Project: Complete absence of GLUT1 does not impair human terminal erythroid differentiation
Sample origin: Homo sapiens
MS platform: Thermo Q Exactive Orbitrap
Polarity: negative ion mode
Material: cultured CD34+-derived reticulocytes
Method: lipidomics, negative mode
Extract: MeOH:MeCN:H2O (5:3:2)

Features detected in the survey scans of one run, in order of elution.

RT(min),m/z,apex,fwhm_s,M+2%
2.17,620.3438,4.5e4,2,-
2.17,621.3049,4.0e4,2,-
2.17,388.1581,3.4e4,3,-
2.17,237.1129,2.7e4,3,-
2.17,552.2951,2.2e4,2,-
2.17,145.0495,1.7e4,4,-
2.17,1158.1696,1.4e4,5,-
2.17,157.0496,1.1e4,3,-
2.17,533.2885,1.1e5,4,-
2.17,431.3164,1.1e5,3,-
2.17,571.2891,9.8e4,2,-
2.17,408.2519,5.7e4,4,-
2.17,249.1858,5.5e4,3,-
2.17,368.1481,2.8e4,2,-
2.17,496.2676,2.6e4,3,-
2.17,541.3446,2.1e4,2,-
2.17,204.0258,1.3e4,5,-
2.18,664.0656,6.3e4,5,-
2.18,593.0266,3.6e4,2,-
2.18,495.2729,3.0e4,2,-
2.18,510.3198,2.7e4,4,-
2.18,809.3910,2.6e4,3,-
2.18,571.3275,2.2e4,20,-
2.18,376.3072,1.8e4,2,-
2.18,384.1426,1.7e4,2,-
2.18,270.1460,1.6e4,4,-
2.18,185.0924,1.5e4,16,-
2.18,653.3691,1.4e4,2,-
2.18,288.1817,1.4e4,11,-
2.19,722.4063,2.9e4,2,-
2.19,803.0710,2.0e4,5,-
2.19,403.1955,1.8e4,3,-
2.19,817.1585,1.3e4,6,-
2.19,460.2448,1.6e5,7,-
2.19,566.3101,8.9e4,2,-
2.19,552.3307,5.3e4,5,-
2.19,613.0325,5.0e4,3,-
2.19,243.9528,4.3e4,62,-
2.19,757.4904,3.9e4,4,-
2.19,441.2372,3.6e4,5,-
2.19,312.2544,3.0e4,2,-
2.19,379.0075,2.7e4,2,-
2.19,494.1822,2.7e4,7,-
2.19,235.9686,1.9e4,6,-
2.19,520.2531,1.9e4,3,-
2.19,496.1788,1.8e4,3,-
2.19,633.1750,1.3e4,6,-
2.19,142.9430,1.1e4,5,-
2.20,669.4012,8.3e4,2,-
2.20,265.1809,6.7e4,3,-
2.20,615.2962,6.2e4,2,-
2.20,463.2192,5.4e4,4,-
2.20,624.3154,4.7e4,2,-
2.20,495.1807,3.4e4,7,-
2.20,478.1669,1.4e4,3,-
2.20,257.1505,1.3e4,6,-
2.21,220.1463,3.7e4,3,-
2.21,941.4562,3.7e4,3,-
2.21,572.2984,3.2e4,4,-
2.21,604.3530,3.0e4,4,-
2.21,528.3087,2.8e4,4,-
2.21,515.6805,2.6e4,6,-
2.21,172.1050,1.7e4,35,-
2.21,536.2309,1.7e4,5,-
2.22,597.3048,1.2e5,4,-
2.22,450.3589,1.1e5,3,-
2.22,483.2730,5.1e4,3,-
2.22,476.2192,3.8e4,6,-
2.22,745.1388,1.6e4,17,-
2.22,241.1443,1.5e4,41,-
2.22,168.8353,1.4e4,3,-
2.22,237.1857,1.4e4,6,-
2.23,522.2835,5.3e4,4,-
2.23,373.0453,3.7e4,5,-
2.23,166.0394,3.0e4,4,-
2.23,150.0080,2.4e4,2,-
2.23,167.0367,2.2e4,4,-
2.23,714.3585,1.5e4,2,-
2.23,255.2188,1.2e4,6,-
2.24,291.1965,7.5e4,3,-
2.24,639.2628,5.3e4,3,-
2.24,683.3225,4.4e4,3,-
2.24,699.3213,4.0e4,2,-
2.24,592.3256,3.0e4,4,-
2.24,323.2593,1.9e4,12,-
2.24,626.3472,1.5e4,4,-
2.24,461.1162,1.3e4,6,-
2.25,307.1948,9.5e4,3,-
2.25,313.2750,3.0e4,6,-
2.25,309.2436,2.5e4,7,-
2.25,620.3207,2.4e4,4,-
2.25,647.3200,2.3e4,3,-
2.25,201.8584,2.2e4,24,-
2.25,187.1332,2.0e4,62,-
2.25,283.1916,1.5e4,10,-
2.25,251.1288,1.4e4,35,-
2.26,409.2360,6.5e4,2,-
2.26,303.2330,5.3e4,3,-
2.26,582.2810,5.2e4,4,-
2.26,630.3416,3.6e4,2,-
